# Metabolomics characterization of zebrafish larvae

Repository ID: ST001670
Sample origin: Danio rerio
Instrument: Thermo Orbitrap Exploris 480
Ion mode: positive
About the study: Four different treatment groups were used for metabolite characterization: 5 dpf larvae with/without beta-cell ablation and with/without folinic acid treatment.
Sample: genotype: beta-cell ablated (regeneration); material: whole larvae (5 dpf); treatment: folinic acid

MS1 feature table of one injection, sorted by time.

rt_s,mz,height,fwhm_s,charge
154,372.102,3.5e5,10,-
154,345.221,3.3e5,7,-
154,786.601,3.0e5,6,1
154,257.995,2.6e5,15,-
154,788.656,2.0e5,5,-
154,780.554,1.6e5,4,-
154,775.605,1.2e5,8,-
154,294.137,1.2e5,9,-
154,784.585,1.1e5,5,-
154,792.555,9.1e4,5,-
154,276.126,9.0e4,8,-
154,311.186,8.9e4,14,-
154,204.105,8.5e4,8,-
154,240.196,4.0e5,5,-
154,87.736,1.4e5,44,-
154,130.905,8.1e4,18,-
154,182.154,8.1e4,4,-
154,344.228,8.0e4,4,-
154,526.432,7.9e4,8,-
155,537.536,2.4e5,5,1
155,202.180,1.7e5,6,-
155,228.079,1.5e5,5,-
155,212.201,1.3e5,9,-
155,663.454,1.2e5,36,-
155,370.280,1.1e5,5,-
155,258.206,9.4e4,5,-
155,482.405,8.8e4,7,-
155,325.249,8.5e4,4,-
155,388.254,7.7e4,3,-
156,354.337,6.3e5,9,1
156,265.253,4.8e5,9,-
156,888.560,3.8e5,9,1
156,355.070,3.2e5,10,-
156,758.570,2.7e5,6,1
156,859.531,2.4e5,10,1
156,611.504,2.2e5,7,1
156,562.359,1.9e5,3,-
156,224.038,1.7e5,6,-
156,582.245,1.6e5,5,-
156,242.211,1.5e5,6,-
156,282.295,1.4e5,4,-
156,732.553,1.4e5,9,1
156,748.584,1.0e5,9,-
156,871.533,9.8e4,5,-
156,564.320,9.7e4,4,-
156,537.149,9.0e4,5,-
156,637.520,8.9e4,7,-
156,747.573,8.7e4,27,-
156,850.546,7.7e4,6,-
156,188.082,5.9e5,5,1
156,158.117,4.9e5,10,-
156,266.106,2.8e5,6,-
156,581.240,1.9e5,5,-
156,478.161,1.1e5,7,-
156,415.322,1.0e5,3,-
156,848.542,9.1e4,10,-
156,414.306,8.7e4,3,-
156,273.135,8.4e4,16,-
157,486.379,1.2e5,6,-
158,599.503,3.4e5,9,1
158,215.128,1.4e5,7,-
158,271.119,9.9e4,8,-
158,315.228,8.6e4,3,-
159,735.574,7.4e5,7,1
159,137.071,6.9e5,6,-
159,82.052,4.4e5,8,-
159,373.098,2.1e5,11,-
159,169.076,1.2e5,7,-
159,299.306,8.9e4,9,-
159,243.207,8.5e4,4,-
159,248.059,8.1e4,10,-
160,387.079,5.3e5,5,-
160,346.332,3.2e5,8,1
160,601.519,2.2e5,11,1
160,188.165,1.7e5,4,-
160,302.133,1.7e5,5,-
160,247.242,1.5e5,10,-
160,812.541,1.3e5,27,-
160,474.075,1.3e5,4,-
160,295.212,1.2e5,5,-
160,760.514,1.1e5,10,-
160,266.256,1.1e5,9,-
160,720.555,9.6e4,5,-
161,279.170,3.5e5,7,-
161,805.690,3.1e5,17,-
161,408.368,3.0e5,8,-
161,198.185,2.8e5,5,-
161,614.643,2.7e5,18,-
161,211.169,2.5e5,4,-
161,270.279,2.4e5,5,-
161,352.091,2.3e5,5,-
161,92.950,2.2e5,5,-
161,613.640,2.0e5,15,-
161,462.298,2.0e5,2,-
161,575.504,2.0e5,8,1
161,193.159,1.8e5,5,-
161,554.237,1.7e5,5,-
161,879.579,1.7e5,10,-
161,356.264,1.6e5,5,-
161,100.287,1.6e5,10,-
